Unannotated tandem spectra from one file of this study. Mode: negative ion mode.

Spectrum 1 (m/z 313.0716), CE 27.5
M/Z          RA %
121.0283     100.0
181.0649     4.7
225.0550     6.3
313.0716     13.6

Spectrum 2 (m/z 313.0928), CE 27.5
M/Z          RA %
58.0047      4.5
59.0125      100.0
71.0125      72.0
72.9918      6.7
73.0281      4.9
85.0282      16.2
89.0231      84.5
95.0126      4.4
101.0233     46.9
107.0489     14.7
113.0233     23.9
119.0338     35.5
123.0441     4.4
131.0339     3.6
143.0343     3.9
150.0678     17.9
151.0392     28.8
161.0449     5.4
313.0942     14.6

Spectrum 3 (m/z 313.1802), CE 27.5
M/Z          RA %
57.0331      0.6
59.0124      1.6
71.0124      0.7
72.9917      0.6
93.0331      0.8
113.0597     0.5
121.1010     3.3
139.1117     1.2
147.0808     0.5
175.0734     0.6
199.1129     0.5
207.0995     3.5
215.1434     0.7
217.1584     0.7
227.1801     1.2
230.9808     0.6
243.1757     1.0
245.1908     8.8
246.1936     0.8
255.1018     0.6
283.1338     7.3
284.1375     0.7
285.1851     0.7
295.1676     1.1
295.2203     0.5
297.1489     3.3
298.1570     11.3
299.1603     0.9
311.1625     0.9
313.1798     100.0

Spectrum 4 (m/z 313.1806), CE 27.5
M/Z          RA %
71.0126      1.7
139.1112     0.6
140.1153     0.6
171.1016     1.6
172.1053     2.5
173.1069     2.6
187.1229     0.6
199.1123     1.3
202.1154     0.5
203.1176     0.9
241.1591     6.5
265.1234     1.0
277.2067     0.5
283.1699     1.8
295.2189     1.7
297.1493     3.1
298.1567     3.4
313.1807     100.0

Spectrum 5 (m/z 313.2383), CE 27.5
M/Z          RA %
59.0124      3.2
185.0060     5.4
251.2377     60.4
252.2410     4.2
295.2277     25.8
296.2316     2.3
298.1583     2.3
313.2384     100.0

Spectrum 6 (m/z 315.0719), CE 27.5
M/Z          RA %
108.0205     100.0
109.0284     34.8
152.0105     65.5
153.0184     34.7
315.0720     67.6

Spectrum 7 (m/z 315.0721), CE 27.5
M/Z          RA %
108.0205     100.0
109.0285     30.1
152.0106     59.3
153.0185     24.3
315.0720     41.8

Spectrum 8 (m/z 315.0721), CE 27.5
M/Z          RA %
108.0205     67.3
109.0285     25.7
123.0439     2.3
152.0106     45.9
153.0184     31.9
153.0545     4.2
315.0720     100.0

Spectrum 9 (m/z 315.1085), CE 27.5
M/Z          RA %
109.0283     7.2
123.0441     80.5
153.0198     4.2
153.0548     100.0
154.0583     3.4

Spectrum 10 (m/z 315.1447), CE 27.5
M/Z          RA %
59.0125      6.2
71.0124      3.5
91.0388      3.1
151.1117     5.6
169.1225     90.1
170.1258     3.3
179.1069     3.2
197.1176     100.0
198.1212     3.5
241.1083     11.0
315.1447     70.7

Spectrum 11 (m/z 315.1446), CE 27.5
M/Z          RA %
59.0124      3.2
69.0333      3.8
161.0962     3.6
179.1069     14.2
197.1176     100.0
198.1209     4.6
241.1078     16.4
315.1448     38.7

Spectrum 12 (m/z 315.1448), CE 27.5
M/Z          RA %
179.1068     12.8
197.1175     100.0
198.1209     4.8
241.1077     15.2
315.1445     37.0

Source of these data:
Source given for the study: Hydrangea macrophylla
Instrument: Q Exactive
Project: Reference metabolome of Hydrangea macrophylla, several tissues, redundant spectra removed
